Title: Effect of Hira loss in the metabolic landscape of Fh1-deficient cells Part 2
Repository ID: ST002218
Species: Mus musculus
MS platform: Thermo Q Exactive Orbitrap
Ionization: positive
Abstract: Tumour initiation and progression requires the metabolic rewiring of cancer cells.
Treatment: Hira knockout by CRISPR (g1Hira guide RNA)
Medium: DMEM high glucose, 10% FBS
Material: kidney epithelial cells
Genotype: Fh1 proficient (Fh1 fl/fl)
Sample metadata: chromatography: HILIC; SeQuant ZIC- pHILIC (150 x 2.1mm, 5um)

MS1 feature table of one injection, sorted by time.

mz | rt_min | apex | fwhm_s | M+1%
188.035 | 4.95 | 1.6e5 | 14 | -
127.123 | 4.95 | 1.2e5 | 9 | -
212.123 | 4.95 | 1.1e5 | 14 | -
150.065 | 4.97 | 1.2e6 | 18 | -
150.078 | 4.97 | 3.4e5 | 16 | -
461.138 | 4.97 | 3.1e5 | 36 | -
150.036 | 4.97 | 2.8e5 | 10 | -
462.227 | 4.97 | 2.2e5 | 18 | -
87.026 | 4.97 | 2.0e5 | 14 | -
105.000 | 4.97 | 1.7e5 | 14 | -
401.247 | 4.97 | 1.6e5 | 8 | -
268.090 | 4.97 | 1.6e5 | 13 | -
143.081 | 4.97 | 1.5e5 | 12 | -
340.619 | 4.97 | 1.2e5 | 13 | -
89.060 | 4.97 | 1.1e5 | 33 | -
480.053 | 4.97 | 1.1e5 | 24 | -
454.210 | 4.97 | 1.1e5 | 15 | -
133.048 | 4.97 | 9.8e4 | 10 | -
388.189 | 4.99 | 8.0e5 | 19 | -
532.268 | 4.99 | 4.4e5 | 19 | 29
133.027 | 4.99 | 3.6e5 | 15 | -
194.022 | 4.99 | 3.6e5 | 20 | -
150.068 | 4.99 | 2.8e5 | 11 | -
105.037 | 4.99 | 2.2e5 | 16 | -
438.152 | 4.99 | 2.0e5 | 10 | -
118.032 | 4.99 | 1.6e5 | 11 | -
251.175 | 4.99 | 1.1e5 | 13 | -
380.173 | 4.99 | 1.1e5 | 8 | -
304.300 | 4.99 | 1.1e5 | 8 | -
153.066 | 4.99 | 1.0e5 | 15 | -
656.252 | 5.02 | 5.2e5 | 85 | 30
196.080 | 5.02 | 2.9e5 | 112 | -
552.283 | 5.02 | 2.7e5 | 20 | -
150.042 | 5.02 | 2.7e5 | 20 | -
363.141 | 5.02 | 1.4e5 | 15 | -
394.352 | 5.02 | 1.1e5 | 11 | -
399.600 | 5.02 | 1.1e5 | 14 | -
151.032 | 5.02 | 1.1e5 | 21 | -
396.168 | 5.02 | 1.0e5 | 21 | -
447.159 | 5.04 | 2.6e5 | 47 | -
127.087 | 5.04 | 1.7e5 | 90 | -
150.112 | 5.04 | 1.4e5 | 18 | -
212.087 | 5.06 | 4.6e5 | 25 | -
225.123 | 5.06 | 1.1e5 | 35 | -
177.112 | 5.06 | 1.0e5 | 8 | -
119.016 | 5.08 | 2.3e5 | 16 | -
424.186 | 5.08 | 1.9e5 | 69 | -
123.055 | 5.10 | 6.5e5 | 92 | 5
98.984 | 5.10 | 6.0e5 | 13 | -
214.126 | 5.10 | 1.0e5 | 11 | -
212.105 | 5.12 | 4.0e5 | 14 | -
136.043 | 5.12 | 1.2e5 | 19 | -
185.129 | 5.12 | 1.1e5 | 46 | -
212.112 | 5.12 | 1.0e5 | 8 | -
102.055 | 5.14 | 6.4e5 | 9 | -
332.185 | 5.14 | 2.3e5 | 87 | -
177.054 | 5.14 | 1.4e5 | 53 | -
329.159 | 5.14 | 1.1e5 | 68 | -
172.152 | 5.14 | 1.0e5 | 20 | -
177.069 | 5.16 | 7.4e5 | 24 | 10
111.055 | 5.16 | 2.2e5 | 62 | -
212.064 | 5.16 | 1.9e5 | 23 | -
205.106 | 5.21 | 1.7e5 | 14 | -
186.221 | 5.21 | 1.2e5 | 58 | -
188.061 | 5.21 | 1.1e5 | 15 | -
280.165 | 5.21 | 1.1e5 | 15 | -
452.657 | 5.21 | 9.8e4 | 23 | -
114.091 | 5.23 | 1.2e6 | 15 | -
404.236 | 5.23 | 2.1e5 | 83 | -
170.117 | 5.23 | 1.8e5 | 28 | -
207.104 | 5.23 | 1.5e5 | 6 | -
252.048 | 5.23 | 1.3e5 | 49 | -
205.089 | 5.25 | 1.8e5 | 15 | -
438.166 | 5.25 | 1.4e5 | 18 | -
227.079 | 5.27 | 4.1e5 | 18 | -
132.081 | 5.27 | 3.5e5 | 20 | -
190.050 | 5.27 | 1.1e5 | 52 | -
88.076 | 5.29 | 6.2e5 | 11 | -
346.031 | 5.29 | 2.4e5 | 107 | -
256.165 | 5.29 | 1.7e5 | 76 | -
246.124 | 5.29 | 1.6e5 | 18 | -
146.060 | 5.31 | 7.1e5 | 19 | -
409.187 | 5.31 | 4.8e5 | 15 | 29
157.061 | 5.31 | 4.3e5 | 24 | -
118.065 | 5.31 | 3.5e5 | 19 | -
249.061 | 5.31 | 3.5e5 | 23 | 26
443.228 | 5.31 | 2.0e5 | 16 | 33
206.095 | 5.31 | 1.9e5 | 15 | -
224.113 | 5.31 | 1.7e5 | 20 | -
243.053 | 5.31 | 1.5e5 | 16 | -
671.235 | 5.31 | 1.4e5 | 13 | -
189.067 | 5.31 | 1.1e5 | 15 | -
587.306 | 5.31 | 1.0e5 | 13 | -
398.174 | 5.31 | 9.8e4 | 15 | -
213.123 | 5.33 | 6.1e5 | 96 | -
144.081 | 5.33 | 3.3e5 | 23 | -
228.098 | 5.33 | 2.8e5 | 28 | -
460.148 | 5.33 | 2.2e5 | 23 | -
365.207 | 5.33 | 2.1e5 | 105 | -
138.055 | 5.33 | 1.8e5 | 24 | -
431.168 | 5.33 | 1.4e5 | 16 | -
170.060 | 5.33 | 1.3e5 | 20 | -
98.984 | 5.35 | 5.9e5 | 16 | -
212.106 | 5.35 | 4.3e5 | 28 | -
257.124 | 5.35 | 1.8e5 | 22 | -
198.185 | 5.35 | 1.1e5 | 16 | -
405.172 | 5.35 | 9.9e4 | 42 | -
130.065 | 5.37 | 3.5e5 | 19 | -
221.092 | 5.37 | 2.4e5 | 15 | -
199.105 | 5.37 | 2.3e5 | 15 | -
175.086 | 5.37 | 1.8e5 | 15 | -
157.076 | 5.37 | 1.5e5 | 5 | -
219.076 | 5.37 | 1.2e5 | 8 | -
430.071 | 5.40 | 9.8e4 | 34 | -
139.050 | 5.42 | 6.3e5 | 28 | -
247.227 | 5.42 | 1.1e5 | 24 | -
223.108 | 5.44 | 6.5e5 | 19 | -
217.068 | 5.44 | 1.4e5 | 19 | -
428.156 | 5.44 | 1.1e5 | 16 | -
277.199 | 5.44 | 9.7e4 | 24 | -
427.154 | 5.46 | 1.7e5 | 54 | -
158.081 | 5.46 | 1.5e5 | 66 | -
134.081 | 5.46 | 1.4e5 | 20 | -
129.102 | 5.48 | 1.3e5 | 29 | -
401.195 | 5.50 | 1.6e5 | 71 | -
405.201 | 5.50 | 1.3e5 | 46 | -
212.012 | 5.52 | 1.3e5 | 51 | -
111.067 | 5.54 | 2.9e5 | 108 | -
342.202 | 5.54 | 2.4e5 | 60 | -
204.134 | 5.54 | 2.1e5 | 29 | -
276.119 | 5.54 | 1.9e5 | 30 | -
486.281 | 5.54 | 1.4e5 | 49 | -
212.181 | 5.54 | 1.1e5 | 27 | -
242.158 | 5.54 | 1.1e5 | 61 | -
425.214 | 5.54 | 1.0e5 | 29 | -
455.180 | 5.56 | 1.7e5 | 14 | -
288.225 | 5.56 | 1.4e5 | 51 | -
506.296 | 5.56 | 1.1e5 | 27 | -
266.075 | 5.58 | 1.4e5 | 18 | -
172.133 | 5.58 | 1.1e5 | 68 | -
315.158 | 5.61 | 7.3e5 | 52 | -
205.118 | 5.61 | 5.8e5 | 23 | 9
98.984 | 5.61 | 5.7e5 | 11 | -
112.051 | 5.61 | 4.4e5 | 18 | -
477.162 | 5.61 | 2.1e5 | 19 | -
128.071 | 5.61 | 1.2e5 | 46 | -
258.108 | 5.61 | 1.0e5 | 20 | -
432.068 | 5.61 | 9.9e4 | 28 | -
114.091 | 5.63 | 1.2e6 | 14 | -
148.097 | 5.63 | 8.8e5 | 11 | -
88.076 | 5.63 | 5.9e5 | 33 | -
182.048 | 5.63 | 3.1e5 | 22 | -
147.076 | 5.63 | 1.5e5 | 38 | -
472.232 | 5.63 | 1.1e5 | 34 | -
210.134 | 5.65 | 3.3e5 | 37 | -
261.144 | 5.67 | 1.2e6 | 41 | 11
216.066 | 5.67 | 2.6e5 | 71 | -
316.162 | 5.69 | 9.8e4 | 39 | -
148.097 | 5.71 | 9.6e5 | 14 | 6
114.091 | 5.73 | 1.1e6 | 8 | -
212.105 | 5.73 | 3.7e5 | 14 | -
208.170 | 5.73 | 9.8e4 | 48 | -
99.055 | 5.75 | 1.6e5 | 92 | -
98.984 | 5.78 | 5.3e5 | 14 | -
204.087 | 5.78 | 3.1e5 | 48 | -
186.076 | 5.78 | 1.1e5 | 54 | -
222.097 | 5.78 | 1.1e5 | 37 | -
212.078 | 5.80 | 1.1e5 | 16 | -
361.222 | 5.80 | 1.0e5 | 41 | -
268.154 | 5.80 | 1.0e5 | 63 | -
119.090 | 5.82 | 1.3e6 | 6 | -
158.117 | 5.82 | 1.0e5 | 39 | -
118.081 | 5.86 | 1.8e5 | 13 | -
212.009 | 5.86 | 1.5e5 | 28 | -
212.178 | 5.88 | 1.4e5 | 20 | -
455.167 | 5.88 | 1.4e5 | 27 | -
384.221 | 5.88 | 9.8e4 | 44 | -
214.099 | 5.90 | 5.5e5 | 179 | -
212.087 | 5.90 | 4.7e5 | 54 | -
195.088 | 5.90 | 4.4e5 | 107 | -
444.087 | 5.90 | 4.1e5 | 29 | -
244.079 | 5.90 | 3.7e5 | 30 | -
283.126 | 5.90 | 1.5e5 | 42 | -
188.054 | 5.90 | 1.4e5 | 14 | -
212.076 | 5.90 | 1.2e5 | 21 | -
212.112 | 5.90 | 1.2e5 | 11 | -
144.102 | 5.90 | 1.0e5 | 28 | -
118.082 | 5.92 | 4.2e5 | 6 | -
446.084 | 5.92 | 3.9e5 | 29 | 27
166.072 | 5.92 | 3.4e5 | 15 | -
203.139 | 5.92 | 3.0e5 | 23 | -
329.174 | 5.92 | 2.5e5 | 29 | -
157.170 | 5.92 | 2.4e5 | 88 | -
212.127 | 5.92 | 1.9e5 | 21 | -
373.138 | 5.92 | 1.4e5 | 20 | -
357.202 | 5.92 | 1.3e5 | 19 | -
229.126 | 5.92 | 1.0e5 | 16 | -
505.275 | 5.92 | 9.8e4 | 14 | -
118.082 | 5.94 | 4.4e5 | 9 | -
520.311 | 5.94 | 2.9e5 | 29 | -
464.249 | 5.94 | 2.9e5 | 29 | -
430.255 | 5.94 | 2.7e5 | 23 | 32
422.238 | 5.94 | 1.7e5 | 28 | -
240.170 | 5.94 | 1.3e5 | 33 | -
118.093 | 5.94 | 1.3e5 | 21 | -
224.113 | 5.94 | 1.2e5 | 10 | -
158.096 | 5.94 | 1.2e5 | 8 | -
168.069 | 5.94 | 9.8e4 | 47 | -
380.173 | 5.94 | 9.6e4 | 26 | -
102.128 | 5.97 | 1.3e6 | 47 | -
422.184 | 5.97 | 2.7e5 | 29 | -
732.553 | 5.97 | 2.5e5 | 29 | -
177.087 | 5.97 | 2.0e5 | 34 | -
501.300 | 5.97 | 1.9e5 | 28 | -
761.586 | 5.97 | 1.3e5 | 25 | -
130.086 | 5.99 | 1.1e6 | 10 | 12
377.195 | 5.99 | 1.1e5 | 13 | -
759.571 | 5.99 | 1.1e5 | 10 | -
419.184 | 5.99 | 1.0e5 | 18 | -
318.155 | 5.99 | 9.9e4 | 30 | -
125.130 | 6.01 | 8.7e5 | 8 | -
408.209 | 6.01 | 1.8e5 | 100 | -
162.050 | 6.01 | 1.6e5 | 24 | -
424.363 | 6.01 | 1.1e5 | 10 | -
228.123 | 6.03 | 7.0e5 | 33 | -
212.105 | 6.03 | 3.9e5 | 10 | -
119.083 | 6.03 | 3.1e5 | 19 | -
118.099 | 6.03 | 2.8e5 | 15 | -
96.081 | 6.03 | 2.7e5 | 23 | -
270.148 | 6.03 | 2.0e5 | 13 | -
118.073 | 6.03 | 1.9e5 | 14 | -
191.110 | 6.03 | 1.8e5 | 87 | -
80.049 | 6.03 | 1.7e5 | 24 | -
212.180 | 6.03 | 1.1e5 | 28 | -
118.078 | 6.03 | 1.0e5 | 26 | -
118.083 | 6.05 | 6.3e5 | 15 | -
733.556 | 6.05 | 1.4e5 | 24 | -
87.044 | 6.05 | 1.1e5 | 10 | -
210.113 | 6.05 | 1.1e5 | 34 | -
530.142 | 6.05 | 1.0e5 | 8 | -
118.091 | 6.07 | 6.9e5 | 19 | 16
102.091 | 6.07 | 4.8e5 | 74 | -
505.221 | 6.07 | 2.5e5 | 26 | 26
212.080 | 6.07 | 1.6e5 | 10 | -
174.095 | 6.07 | 1.5e5 | 28 | -
254.994 | 6.07 | 1.4e5 | 8 | -
125.130 | 6.09 | 1.2e6 | 8 | -
118.082 | 6.09 | 6.3e5 | 19 | -
500.297 | 6.09 | 6.1e5 | 30 | -
118.090 | 6.09 | 5.5e5 | 21 | -
760.584 | 6.09 | 3.3e5 | 30 | -
257.074 | 6.09 | 3.3e5 | 14 | -
126.140 | 6.09 | 3.1e5 | 16 | -
384.179 | 6.09 | 2.5e5 | 34 | -
118.121 | 6.09 | 1.8e5 | 21 | -
218.113 | 6.09 | 1.7e5 | 23 | -
127.133 | 6.09 | 1.7e5 | 20 | -
786.599 | 6.09 | 1.5e5 | 29 | 53
126.152 | 6.09 | 1.3e5 | 14 | -
172.110 | 6.09 | 1.1e5 | 26 | -
126.143 | 6.09 | 9.9e4 | 21 | -
324.144 | 6.09 | 9.7e4 | 10 | -
159.113 | 6.11 | 1.1e6 | 20 | 11
98.984 | 6.11 | 5.8e5 | 25 | -
130.159 | 6.11 | 4.5e5 | 25 | -
81.045 | 6.11 | 3.1e5 | 164 | -
118.122 | 6.11 | 2.1e5 | 14 | -
410.184 | 6.11 | 2.0e5 | 24 | -
468.162 | 6.11 | 1.5e5 | 15 | -
337.224 | 6.11 | 1.2e5 | 18 | -
396.168 | 6.11 | 1.1e5 | 8 | -
118.095 | 6.11 | 1.0e5 | 8 | -
167.163 | 6.13 | 8.3e5 | 19 | -
193.095 | 6.13 | 5.2e5 | 23 | -
212.106 | 6.13 | 4.4e5 | 24 | -
357.221 | 6.13 | 3.3e5 | 29 | -
394.189 | 6.13 | 2.6e5 | 43 | -
79.125 | 6.13 | 2.4e5 | 18 | -
103.125 | 6.13 | 2.1e5 | 15 | -
118.101 | 6.13 | 1.7e5 | 18 | -
209.069 | 6.13 | 1.4e5 | 30 | -
125.090 | 6.13 | 1.3e5 | 16 | -
306.181 | 6.13 | 1.3e5 | 57 | -
345.202 | 6.13 | 1.1e5 | 14 | -
433.283 | 6.13 | 1.1e5 | 28 | -
246.133 | 6.13 | 1.1e5 | 10 | -
143.082 | 6.13 | 1.1e5 | 18 | -
202.180 | 6.13 | 1.0e5 | 21 | -
160.097 | 6.15 | 2.3e5 | 62 | -
472.299 | 6.15 | 1.5e5 | 18 | -
570.457 | 6.15 | 1.2e5 | 15 | -
118.103 | 6.15 | 1.1e5 | 13 | -
438.305 | 6.15 | 1.0e5 | 16 | -
275.258 | 6.15 | 9.9e4 | 9 | -
139.015 | 6.17 | 2.0e5 | 90 | -
452.137 | 6.17 | 1.8e5 | 18 | -
421.200 | 6.17 | 1.7e5 | 34 | -
109.076 | 6.17 | 1.5e5 | 21 | -
126.091 | 6.17 | 1.4e5 | 35 | -
528.362 | 6.17 | 1.3e5 | 21 | -
506.205 | 6.17 | 1.1e5 | 5 | -
403.162 | 6.17 | 1.0e5 | 18 | -
102.128 | 6.20 | 1.2e6 | 6 | -
364.268 | 6.20 | 8.0e5 | 20 | -
88.076 | 6.20 | 6.1e5 | 18 | -
125.071 | 6.20 | 1.5e5 | 23 | -
126.123 | 6.20 | 1.4e5 | 15 | -
150.058 | 6.22 | 3.1e5 | 10 | -
454.134 | 6.22 | 1.3e5 | 21 | -
126.150 | 6.22 | 1.3e5 | 9 | -
183.102 | 6.22 | 1.2e5 | 16 | -
244.094 | 6.24 | 1.1e6 | 29 | 12
508.347 | 6.26 | 2.9e5 | 19 | 15
381.179 | 6.26 | 2.8e5 | 25 | -
171.090 | 6.26 | 2.2e5 | 20 | -
365.271 | 6.26 | 1.6e5 | 20 | -
212.062 | 6.26 | 1.4e5 | 30 | -
445.666 | 6.26 | 9.9e4 | 20 | -
190.050 | 6.28 | 1.2e5 | 9 | -
114.091 | 6.30 | 1.1e6 | 10 | -
657.254 | 6.30 | 1.4e5 | 8 | -
122.071 | 6.30 | 1.2e5 | 13 | -
117.068 | 6.32 | 2.4e5 | 6 | -
145.097 | 6.32 | 9.7e4 | 9 | -
128.071 | 6.34 | 1.3e5 | 15 | -
147.076 | 6.34 | 1.1e5 | 16 | -
117.068 | 6.38 | 6.0e5 | 5 | -
163.053 | 6.38 | 1.1e5 | 11 | -
152.071 | 6.38 | 9.6e4 | 9 | -
192.074 | 6.41 | 5.6e5 | 21 | -
222.170 | 6.41 | 1.6e5 | 24 | -
428.239 | 6.41 | 1.6e5 | 20 | -
116.035 | 6.43 | 8.1e5 | 10 | -
420.222 | 6.43 | 1.8e5 | 24 | -
122.096 | 6.43 | 1.7e5 | 4 | -
550.708 | 6.43 | 1.3e5 | 11 | -
427.154 | 6.43 | 1.1e5 | 14 | -
133.086 | 6.43 | 1.0e5 | 6 | -
90.091 | 6.45 | 4.3e5 | 79 | -
240.170 | 6.45 | 1.2e5 | 31 | -
245.149 | 6.45 | 1.1e5 | 23 | -
131.081 | 6.47 | 1.1e6 | 21 | -
212.106 | 6.47 | 2.2e5 | 26 | -
107.070 | 6.47 | 1.6e5 | 112 | -
537.165 | 6.47 | 1.5e5 | 30 | -
112.087 | 6.47 | 1.4e5 | 91 | -
129.139 | 6.47 | 1.1e5 | 93 | -
84.064 | 6.49 | 1.7e5 | 43 | -
116.063 | 6.51 | 7.1e5 | 5 | -
328.162 | 6.51 | 6.2e5 | 43 | -
116.055 | 6.51 | 4.8e5 | 21 | -
371.122 | 6.51 | 2.4e5 | 18 | -
180.159 | 6.51 | 1.7e5 | 9 | -
220.182 | 6.51 | 1.2e5 | 15 | -
136.022 | 6.53 | 5.2e5 | 390 | -
186.124 | 6.53 | 2.3e5 | 18 | -
499.284 | 6.53 | 2.0e5 | 30 | -
343.186 | 6.53 | 1.5e5 | 15 | -
443.075 | 6.55 | 1.8e5 | 6 | -
203.139 | 6.55 | 1.7e5 | 16 | -
394.352 | 6.55 | 1.5e5 | 48 | -
79.021 | 6.57 | 1.2e6 | 33 | -
116.104 | 6.57 | 1.0e6 | 21 | -
116.049 | 6.57 | 3.8e5 | 11 | -
98.060 | 6.57 | 1.6e5 | 13 | -
335.985 | 6.57 | 1.5e5 | 10 | -
231.134 | 6.59 | 8.1e5 | 23 | -
498.281 | 6.59 | 6.7e5 | 30 | -
98.984 | 6.59 | 5.6e5 | 28 | -
156.102 | 6.59 | 3.7e5 | 25 | -
253.116 | 6.59 | 3.1e5 | 13 | -
547.072 | 6.59 | 1.8e5 | 9 | -
445.072 | 6.59 | 1.6e5 | 16 | -
442.071 | 6.62 | 8.2e5 | 35 | -
138.053 | 6.62 | 7.6e5 | 20 | -
354.202 | 6.62 | 7.5e5 | 38 | 29
518.296 | 6.62 | 6.1e5 | 33 | 35
81.045 | 6.62 | 4.1e5 | 29 | -
300.201 | 6.62 | 1.9e5 | 8 | -
368.166 | 6.62 | 1.9e5 | 9 | -
253.179 | 6.62 | 1.7e5 | 9 | -
122.096 | 6.62 | 1.3e5 | 47 | -
288.149 | 6.64 | 2.5e5 | 26 | -
337.983 | 6.64 | 1.7e5 | 11 | -
116.076 | 6.66 | 1.2e6 | 25 | -
116.044 | 6.66 | 2.3e5 | 9 | -
116.077 | 6.68 | 1.0e6 | 9 | -
116.091 | 6.68 | 3.8e5 | 6 | -
158.100 | 6.68 | 2.3e5 | 19 | -
355.186 | 6.68 | 1.5e5 | 21 | -
444.068 | 6.70 | 8.2e5 | 30 | -
79.021 | 6.72 | 1.0e6 | 47 | -
446.065 | 6.72 | 3.5e5 | 33 | -
445.666 | 6.72 | 1.3e5 | 8 | -
160.034 | 6.74 | 3.9e5 | 30 | -
462.233 | 6.74 | 2.4e5 | 34 | -
203.139 | 6.74 | 1.3e5 | 5 | -
158.096 | 6.74 | 1.3e5 | 8 | -
209.069 | 6.74 | 1.0e5 | 10 | -
116.038 | 6.76 | 8.0e5 | 14 | -
